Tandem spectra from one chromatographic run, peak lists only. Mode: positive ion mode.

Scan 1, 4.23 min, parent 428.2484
428.248 999
426.240 27
425.740 79
425.240 71
251.089 23
233.083 24
196.094 24
177.119 23
133.092 45
89.064 54

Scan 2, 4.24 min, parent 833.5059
833.505 999
830.479 6

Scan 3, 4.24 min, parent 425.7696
403.225 281
301.131 999
277.109 269
233.080 141
218.108 171
177.118 332
133.091 458
103.044 560
89.063 542
87.049 146

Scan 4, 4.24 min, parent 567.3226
567.321 999
565.813 20
565.313 68
564.814 98
564.311 154
305.170 30
155.078 19
133.092 74
89.064 61
87.049 19

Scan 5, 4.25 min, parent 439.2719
435.238 73
331.187 75
221.147 118
177.120 585
166.098 76
144.083 257
134.094 77
133.092 999
102.072 70
89.064 807

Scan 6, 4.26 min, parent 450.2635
450.263 999
448.255 21
447.756 65
447.255 89
277.108 12
233.080 16
177.120 20
144.083 11
133.092 34
89.064 31

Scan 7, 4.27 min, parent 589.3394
589.337 999
587.829 13
587.331 80
586.830 111
586.327 206
437.259 13
393.229 18
261.142 14
133.092 51
89.064 33

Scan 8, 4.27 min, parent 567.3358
564.815 145
564.315 143
199.104 140
177.120 196
155.077 195
137.065 164
133.092 999
111.049 168
89.064 630
87.048 173

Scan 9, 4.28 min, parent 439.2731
221.148 87
178.125 53
177.120 365
144.083 115
134.097 51
133.092 748
124.086 54
102.073 54
89.064 999
87.049 61

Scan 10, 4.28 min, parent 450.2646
450.264 999
448.259 21
447.757 64
447.256 86
277.111 15
233.082 19
177.120 30
144.083 17
133.092 55
89.064 39

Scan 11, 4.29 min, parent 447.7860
425.242 255
277.110 198
240.120 198
233.085 367
207.062 242
177.121 518
144.083 382
133.093 844
103.043 434
89.064 999

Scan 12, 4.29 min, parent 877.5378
877.537 999
875.502 5
874.517 12
583.333 8
484.329 7
431.208 6
273.170 6
133.092 7

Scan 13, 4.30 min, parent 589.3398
589.339 999
587.333 59
586.832 80
586.330 151
199.105 45
177.120 75
133.092 286
111.050 64
89.064 199
87.049 49

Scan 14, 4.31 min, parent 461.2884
331.190 61
221.149 117
177.121 537
166.098 90
144.084 196
134.096 62
133.092 999
131.078 66
89.064 807
87.048 58

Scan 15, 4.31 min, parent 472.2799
472.280 999
470.271 18
469.773 46
469.271 70
277.109 7
251.094 7
177.121 21
144.084 11
133.092 32
89.064 24

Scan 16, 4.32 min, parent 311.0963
311.096 177
245.116 131
218.034 96
173.067 84
156.084 999
156.019 383
155.076 64
154.069 100
108.050 379
92.054 150

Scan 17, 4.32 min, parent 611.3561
611.355 999
609.346 60
608.848 102
608.346 150
437.258 23
349.199 19
311.096 64
177.121 19
133.092 40
89.064 36

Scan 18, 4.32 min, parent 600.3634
597.381 652
481.285 401
437.258 999
393.229 900
349.201 794
311.097 682
305.175 432
261.145 609
133.092 639
89.064 577

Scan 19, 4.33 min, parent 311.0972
311.097 136
245.116 101
218.034 84
173.067 90
156.085 999
156.020 348
155.077 61
154.069 104
108.050 410
92.054 190

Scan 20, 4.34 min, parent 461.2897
435.243 83
391.247 70
317.166 120
221.150 145
177.121 677
166.097 91
144.084 189
133.093 999
124.085 84
89.065 980

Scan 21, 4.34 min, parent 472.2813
472.281 999
470.273 21
469.774 59
469.272 60
345.194 25
344.188 19
277.113 12
177.122 39
133.093 75
89.065 55

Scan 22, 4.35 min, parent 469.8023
345.194 216
344.190 999
343.184 207
285.175 97
177.121 171
156.085 594
133.093 480
110.077 379
103.045 252
89.064 329

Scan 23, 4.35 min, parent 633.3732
633.371 999
631.865 16
631.364 49
630.863 87
630.361 162
437.258 19
393.230 17
349.202 15
133.093 41
89.065 29

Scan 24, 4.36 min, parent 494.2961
494.296 999
492.289 16
491.789 36
491.287 55
233.082 5
177.122 20
166.099 6
144.084 14
133.093 28
89.065 27

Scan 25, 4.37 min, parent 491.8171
469.275 135
277.111 201
233.082 228
221.151 133
218.113 122
177.122 667
166.098 181
144.084 367
133.093 999
89.065 713

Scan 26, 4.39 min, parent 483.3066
438.322 225
420.310 99
221.150 127
177.121 549
156.086 343
144.084 223
134.097 126
133.094 912
110.077 310
89.065 999

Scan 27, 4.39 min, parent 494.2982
494.297 999
492.291 15
491.790 37
491.289 57
177.122 34
166.098 11
144.085 13
133.093 73
89.065 51
87.048 12

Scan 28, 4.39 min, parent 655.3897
655.387 999
653.382 55
652.881 85
652.379 126
481.290 17
437.260 29
393.231 18
305.176 16
133.094 57
89.065 32

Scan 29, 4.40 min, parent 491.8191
177.122 330
155.108 78
133.093 999
124.088 277
103.045 130
102.074 289
89.065 958
87.049 113
80.059 167
73.033 146

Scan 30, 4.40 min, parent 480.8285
479.275 299
466.318 194
438.327 337
177.123 472
156.086 506
144.085 217
133.093 999
110.078 300
103.045 305
89.065 759

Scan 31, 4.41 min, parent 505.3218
221.151 161
177.123 620
166.100 94
144.085 244
134.097 78
133.094 999
124.087 59
102.074 58
89.065 905
87.049 83

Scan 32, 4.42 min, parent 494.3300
177.123 300
155.108 103
146.102 96
133.094 992
124.088 291
102.074 325
89.065 999
87.049 183
80.059 192
73.033 212

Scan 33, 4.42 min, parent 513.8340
491.296 97
277.112 102
221.153 152
188.113 93
178.125 90
177.123 490
166.100 165
144.086 372
133.094 999
89.065 605

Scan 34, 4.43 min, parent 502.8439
501.288 237
221.152 101
177.123 507
144.085 198
133.094 999
124.087 82
103.046 71
102.074 83
89.065 941
87.049 83

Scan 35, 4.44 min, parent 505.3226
435.289 91
221.153 145
177.123 527
166.101 96
144.087 177
134.099 110
133.094 999
124.087 129
102.073 99
89.066 867

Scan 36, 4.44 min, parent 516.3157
516.314 999
177.123 171
146.103 43
133.094 511
124.088 123
102.074 136
89.065 343
87.049 59
80.060 57
73.033 70

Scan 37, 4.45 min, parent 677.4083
677.405 999
675.396 45
674.895 79
674.396 135
177.124 79
155.079 44
133.094 263
113.066 37
89.065 140
87.049 40

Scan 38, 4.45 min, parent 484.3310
484.331 999
466.317 41
440.338 36
439.323 56
438.324 187
211.146 68
193.134 79
157.090 42
156.086 484
110.078 288

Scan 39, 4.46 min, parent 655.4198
652.884 348
652.382 326
195.135 187
180.113 167
177.121 388
155.081 165
137.067 292
133.094 999
89.066 870
87.050 261

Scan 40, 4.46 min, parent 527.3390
340.164 84
221.152 142
177.124 540
166.100 122
144.086 260
134.098 78
133.095 999
131.079 71
89.066 816
87.050 80

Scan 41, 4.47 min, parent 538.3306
538.330 999
536.322 10
535.823 28
535.321 37
221.152 6
177.123 18
166.101 7
144.087 11
133.095 30
89.066 20

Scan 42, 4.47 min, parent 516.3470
513.303 96
177.124 283
155.110 73
133.094 999
124.088 284
102.075 325
89.065 945
87.049 90
80.060 200
73.033 179

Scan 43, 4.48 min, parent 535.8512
221.152 119
177.124 424
166.100 139
144.086 189
133.094 999
124.088 120
103.046 208
102.074 120
89.066 613
87.050 93

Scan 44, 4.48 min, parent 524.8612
523.305 287
340.163 127
221.152 130
177.124 446
144.086 196
133.095 999
124.089 150
103.046 214
102.075 192
89.065 802

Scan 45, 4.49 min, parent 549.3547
221.154 153
188.115 61
177.124 577
166.101 171
144.087 315
134.098 77
133.095 999
102.075 65
89.066 719
87.050 57

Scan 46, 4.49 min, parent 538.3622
177.124 297
155.110 88
146.103 88
133.095 999
124.089 268
102.075 312
89.066 804
87.050 124
80.060 164
73.033 137

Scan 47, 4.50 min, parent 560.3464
560.346 999
558.338 9
557.841 22
557.337 28
177.124 16
166.101 7
144.086 11
133.095 23
89.066 17

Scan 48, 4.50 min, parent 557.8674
556.309 70
277.116 58
221.153 235
188.115 111
177.124 620
166.101 282
144.087 353
134.098 57
133.095 999
89.066 691

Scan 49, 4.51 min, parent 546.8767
545.322 334
221.153 154
188.115 59
177.124 519
166.101 128
144.086 293
133.095 999
131.079 51
102.074 49
89.066 620

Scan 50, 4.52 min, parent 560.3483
560.348 999
558.338 13
557.841 22
557.339 29
177.124 45
144.087 18
133.095 98
124.089 21
102.074 19
89.066 66

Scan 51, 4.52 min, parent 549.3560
523.313 61
221.155 103
180.114 69
177.124 548
166.101 147
144.088 347
133.095 999
102.075 70
89.066 702
87.051 91

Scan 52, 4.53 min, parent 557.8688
177.125 325
155.109 84
133.095 999
124.089 252
103.046 68
102.075 276
89.066 719
87.050 120
80.060 110
73.034 106

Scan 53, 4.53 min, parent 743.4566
743.454 999
741.945 23
741.448 48
740.947 80
740.446 121
481.296 22
437.266 22
177.125 31
133.095 86
89.066 53

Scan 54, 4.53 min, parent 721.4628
719.425 98
718.934 156
718.431 203
472.240 135
287.171 102
177.125 366
133.095 999
113.068 95
89.066 595
87.050 117

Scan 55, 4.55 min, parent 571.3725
568.340 57
221.154 175
188.117 57
177.125 615
166.102 220
144.087 344
134.099 87
133.096 999
102.074 61
89.067 706

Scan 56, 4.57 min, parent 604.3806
604.381 999
602.374 8
601.874 18
601.372 29
188.117 5
177.126 17
166.102 8
144.088 15
133.096 30
89.067 20

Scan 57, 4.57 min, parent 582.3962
177.126 335
155.111 117
146.105 105
133.096 999
124.090 274
102.075 291
89.067 726
87.051 144
80.061 121
73.034 113

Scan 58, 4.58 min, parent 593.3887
591.361 158
467.275 83
466.269 92
345.197 34
344.195 216
343.191 999
177.126 71
144.088 43
133.096 121
89.067 77

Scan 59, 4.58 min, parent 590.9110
589.356 29
467.275 75
466.269 98
345.197 27
344.195 215
343.191 999
177.125 33
133.096 66
89.067 42

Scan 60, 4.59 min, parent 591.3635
591.363 135
468.281 22
467.276 73
466.270 80
345.198 28
344.196 233
343.192 999
133.097 23

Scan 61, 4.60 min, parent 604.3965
177.126 385
155.112 144
146.105 116
133.096 999
124.090 254
102.076 228
89.067 602
87.051 92
80.061 90
73.035 85

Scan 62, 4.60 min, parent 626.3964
626.397 999
624.390 8
623.888 15
623.387 27
623.080 12
177.126 18
166.103 11
144.088 16
133.096 27
89.067 19

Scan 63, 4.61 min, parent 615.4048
612.373 114
611.875 99
365.176 97
221.156 197
188.118 100
177.126 541
166.103 220
144.088 397
133.096 999
89.067 634

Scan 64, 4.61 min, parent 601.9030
177.126 377
155.112 102
146.105 105
133.096 999
124.091 260
102.076 272
89.067 733
87.051 93
80.061 144
73.034 92

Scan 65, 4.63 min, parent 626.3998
626.400 999
623.392 31
623.083 51
177.126 74
155.112 20
146.105 19
133.097 160
124.091 32
102.077 31
89.067 86

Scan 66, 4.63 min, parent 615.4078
613.352 229
612.376 115
365.177 351
221.158 148
177.127 568
166.103 199
144.089 316
134.101 101
133.097 999
89.067 706

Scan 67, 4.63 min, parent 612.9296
611.374 422
366.181 126
365.177 408
177.127 462
166.104 141
144.089 221
133.097 999
124.092 143
103.047 179
89.067 770

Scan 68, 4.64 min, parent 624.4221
622.079 999
540.050 117
177.127 171
155.112 70
133.097 493
124.091 121
102.076 129
89.067 338
87.051 58
80.062 53

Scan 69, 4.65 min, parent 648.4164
648.416 999
646.410 8
645.909 17
645.405 26
221.157 7
177.127 22
166.104 11
144.089 16
133.098 34
89.068 24

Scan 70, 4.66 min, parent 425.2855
423.265 180
393.241 204
349.212 175
177.127 572
133.097 947
124.091 361
102.076 292
89.068 999
80.062 177
73.035 294

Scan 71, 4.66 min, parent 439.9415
439.941 203
437.937 336
437.274 296
393.245 176
177.128 450
133.097 999
124.092 174
102.076 264
89.068 851
73.035 170

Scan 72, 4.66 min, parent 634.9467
633.393 421
221.158 158
177.127 514
155.112 141
144.089 265
133.097 999
124.091 160
103.048 263
102.077 137
89.068 647

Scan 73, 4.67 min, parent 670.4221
670.422 999
668.416 9
667.914 17
667.414 26
188.116 7
177.125 21
166.102 13
144.087 18
133.096 33
89.066 21

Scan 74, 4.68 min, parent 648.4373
177.125 407
155.110 112
146.103 115
134.099 81
133.095 999
124.090 238
102.075 251
89.066 633
87.051 124
80.060 134

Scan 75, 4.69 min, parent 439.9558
437.928 206
437.264 174
393.238 176
177.125 499
133.095 839
124.090 247
102.075 205
89.066 999
80.060 134
73.034 273

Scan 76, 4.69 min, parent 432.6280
177.125 273
144.087 73
134.099 73
133.096 875
124.089 196
102.074 254
89.066 999
87.051 155
80.060 136
73.034 489

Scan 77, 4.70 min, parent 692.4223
692.422 999
689.916 17
689.413 23
221.151 8
188.113 8
177.121 21
166.098 16
144.085 21
133.093 36
89.064 22

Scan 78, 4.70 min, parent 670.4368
177.121 388
155.107 138
146.101 87
133.093 999
131.076 79
124.087 245
102.073 224
89.065 562
87.049 110
80.059 71

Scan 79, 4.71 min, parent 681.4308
678.401 178
677.900 147
221.149 163
188.113 105
177.122 573
166.099 252
144.084 411
133.093 999
89.064 485
87.049 88

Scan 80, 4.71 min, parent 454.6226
452.333 168
437.259 173
393.230 159
177.121 427
133.093 999
124.087 265
102.072 273
89.064 961
80.059 135
73.032 187

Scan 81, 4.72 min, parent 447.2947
404.310 223
177.122 229
156.085 142
133.093 893
124.087 237
110.077 208
102.073 273
89.065 999
80.059 135
73.032 355

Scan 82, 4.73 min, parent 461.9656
177.119 277
146.099 67
134.095 66
133.091 949
124.086 217
102.072 262
89.063 999
87.048 179
80.058 197
73.032 383

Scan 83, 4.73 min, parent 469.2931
437.253 167
393.225 166
345.159 320
177.119 508
144.082 187
133.092 999
124.086 246
102.072 213
89.064 954
73.032 185

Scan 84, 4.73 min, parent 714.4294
714.429 999
712.425 10
711.923 18
711.420 21
188.111 11
177.119 25
166.097 17
144.083 23
133.091 36
89.063 22

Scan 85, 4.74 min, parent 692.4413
221.147 93
177.119 404
155.105 145
146.100 88
133.091 999
124.086 234
102.072 194
89.064 517
87.048 100
80.058 98

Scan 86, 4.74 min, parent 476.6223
221.148 105
196.094 104
177.120 475
166.096 142
144.083 227
133.091 999
124.086 137
102.072 172
89.064 728
73.032 113

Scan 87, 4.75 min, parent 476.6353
177.118 315
146.098 77
134.093 74
133.090 990
124.085 263
102.071 326
89.063 999
87.047 178
80.058 199
73.031 346

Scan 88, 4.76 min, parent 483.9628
481.277 150
437.250 158
393.221 143
177.118 558
144.082 220
133.090 999
124.085 244
102.071 234
89.063 791
73.031 142

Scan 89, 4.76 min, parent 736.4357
736.436 999
734.433 10
733.929 19
733.427 22
188.109 12
177.118 23
166.095 19
144.081 25
133.090 41
89.063 19

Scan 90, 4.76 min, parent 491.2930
233.077 103
221.145 173
196.091 103
177.118 607
174.078 157
166.095 224
144.081 416
133.090 999
124.084 108
89.063 832

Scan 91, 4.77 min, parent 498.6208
496.949 999
277.104 202
251.088 158
233.077 167
221.145 144
177.118 522
144.081 288
133.090 905
124.084 155
89.063 650

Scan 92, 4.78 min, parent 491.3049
177.116 346
144.080 67
134.092 68
133.089 999
124.083 268
102.070 346
89.062 920
87.046 135
80.057 175
73.031 286

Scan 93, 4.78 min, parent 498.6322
481.273 127
437.246 132
393.218 126
177.116 479
144.080 216
133.089 999
124.083 248
102.070 225
89.062 769
73.030 154

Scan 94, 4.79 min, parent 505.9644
503.274 110
221.143 185
196.091 129
188.107 120
177.116 699
174.076 131
166.093 303
144.080 424
133.089 999
89.062 865

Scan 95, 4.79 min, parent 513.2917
513.292 999
511.620 308
511.286 443
277.102 40
233.075 46
177.116 153
166.093 57
144.080 96
133.089 243
89.062 170

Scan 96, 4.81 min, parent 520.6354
518.281 101
517.948 136
221.141 198
188.106 143
177.114 672
174.075 131
166.092 320
144.079 499
133.088 999
89.061 720

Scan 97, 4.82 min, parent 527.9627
527.963 999
526.292 208
525.957 300
233.072 29
221.141 23
177.114 81
166.092 36
144.079 52
133.088 117
89.061 77

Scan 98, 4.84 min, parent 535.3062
532.953 110
532.620 142
221.140 215
188.104 149
177.113 660
174.073 101
166.091 355
144.078 510
133.087 999
89.060 643

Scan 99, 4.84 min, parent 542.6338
542.634 999
540.963 199
540.628 247
421.237 30
221.140 23
177.113 83
166.091 44
144.078 53
133.086 132
89.060 80

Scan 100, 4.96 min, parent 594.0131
177.108 383
155.096 86
146.090 132
133.083 999
124.078 305
102.066 351
89.058 822
87.042 168
80.053 163
73.027 181

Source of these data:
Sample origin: Homo sapiens
MS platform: maXis
Study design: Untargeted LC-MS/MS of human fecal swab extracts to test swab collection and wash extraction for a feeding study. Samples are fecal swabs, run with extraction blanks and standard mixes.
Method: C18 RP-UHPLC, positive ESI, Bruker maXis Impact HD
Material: feces (swab extract)
Extract: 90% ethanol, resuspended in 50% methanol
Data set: feeding study
